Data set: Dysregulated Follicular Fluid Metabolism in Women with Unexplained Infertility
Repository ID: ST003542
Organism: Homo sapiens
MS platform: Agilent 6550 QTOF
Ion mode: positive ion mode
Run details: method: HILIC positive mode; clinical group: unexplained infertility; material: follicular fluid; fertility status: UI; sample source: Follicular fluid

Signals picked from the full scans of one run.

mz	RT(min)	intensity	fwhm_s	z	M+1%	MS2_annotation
515.3163	17.14	9.4e3	45	1	37
656.5764	17.20	3.3e4	19	1	37
250.9852	17.20	1.9e4	48	-	-
815.6908	17.20	1.5e4	27	1	47
360.0949	17.20	8.4e3	59	-	-
361.0915	17.27	3.5e4	55	1	24
682.5914	17.27	1.3e4	23	1	47
177.1366	17.27	1.2e4	19	-	-
684.6071	17.33	3.4e4	22	1	40
234.0754	17.33	1.1e4	52	-	-
710.6221	17.33	1.1e4	22	-	-
756.6273	17.33	8.0e3	22	1	46
712.6383	17.39	2.9e4	18	1	42
305.1116	17.39	1.5e4	44	-	-
738.6531	17.39	1.3e4	18	1	50
740.6691	17.45	3.1e4	18	1	41
766.6846	17.45	2.9e4	18	1	49
778.6840	17.45	1.2e4	18	1	49
764.6686	17.45	1.0e4	18	-	-
752.6683	17.45	8.6e3	14	-	-
804.6994	17.45	7.0e3	18	-	-
794.7161	17.52	6.7e4	18	1	49
896.7626	17.52	5.7e4	14	1	57
768.7002	17.52	4.5e4	18	1	44
806.7163	17.52	3.6e4	18	1	48
792.7002	17.52	3.2e4	18	1	51
780.7006	17.52	3.2e4	14	1	52
818.7153	17.52	1.9e4	14	1	54
832.7307	17.52	1.4e4	18	1	60
754.6840	17.52	1.4e4	14	1	44
870.7369	17.52	1.1e4	14	1	54
846.2849	17.52	9.1e3	14	-	-
495.4361	17.52	7.7e3	25	-	-
844.7291	17.52	7.4e3	14	-	-
369.3486	17.57	1.3e5	91	1	26	C27H45+
898.7772	17.57	1.0e5	14	1	54
822.7474	17.57	8.0e4	18	1	53
820.7319	17.57	6.2e4	18	1	50
796.7314	17.57	6.1e4	18	1	46
666.6128	17.57	5.7e4	118	1	47
808.7316	17.57	5.6e4	14	1	49
872.7625	17.57	4.8e4	14	1	59
834.7468	17.57	3.7e4	18	1	54
782.7154	17.57	3.4e4	14	1	46
846.7470	17.57	2.8e4	14	1	58
523.4671	17.57	1.3e4	22	1	36
690.6120	17.57	1.1e4	165	1	48
860.7612	17.57	1.1e4	18	1	64
549.4825	17.57	1.0e4	22	-	-
537.4829	17.57	8.1e3	22	-	-
575.4975	17.57	7.8e3	18	-	-
601.5137	17.57	7.2e3	22	-	-
876.7939	17.63	1.1e5	19	1	48	C55H106NO6+
874.7784	17.63	9.7e4	18	1	55
850.7782	17.63	8.8e4	19	1	53
900.7928	17.63	7.9e4	18	1	49
848.7630	17.63	7.3e4	18	1	52
902.8083	17.63	6.0e4	19	1	54	C57H108NO6+
824.7612	17.63	4.6e4	19	1	45
836.7617	17.63	3.8e4	14	1	48
810.7456	17.63	3.8e4	18	1	47
862.7768	17.63	1.7e4	14	1	61
551.4978	17.63	1.5e4	27	1	37
341.3018	17.63	1.4e4	53	-	-
920.3029	17.63	1.4e4	14	1	90
577.5131	17.63	1.3e4	23	1	47
603.5284	17.63	7.1e3	19	-	-
359.3123	17.69	1.3e4	61	1	26
864.7898	17.69	1.1e4	16	-	-
532.3816	20.35	6.8e3	225	-	-
250.9865	21.06	7.4e5	22	1	2
473.9547	21.06	1.9e5	17	-	-
265.0015	21.06	7.2e4	22	-	-
223.9749	21.06	6.6e4	22	-	-
272.9677	21.06	2.1e4	22	-	-
367.0909	21.06	1.5e4	22	-	-
309.0372	21.06	9.7e3	22	-	-
288.9412	21.06	8.9e3	16	-	-
279.0166	21.06	8.9e3	22	-	-
606.4709	21.89	7.5e3	27	1	39
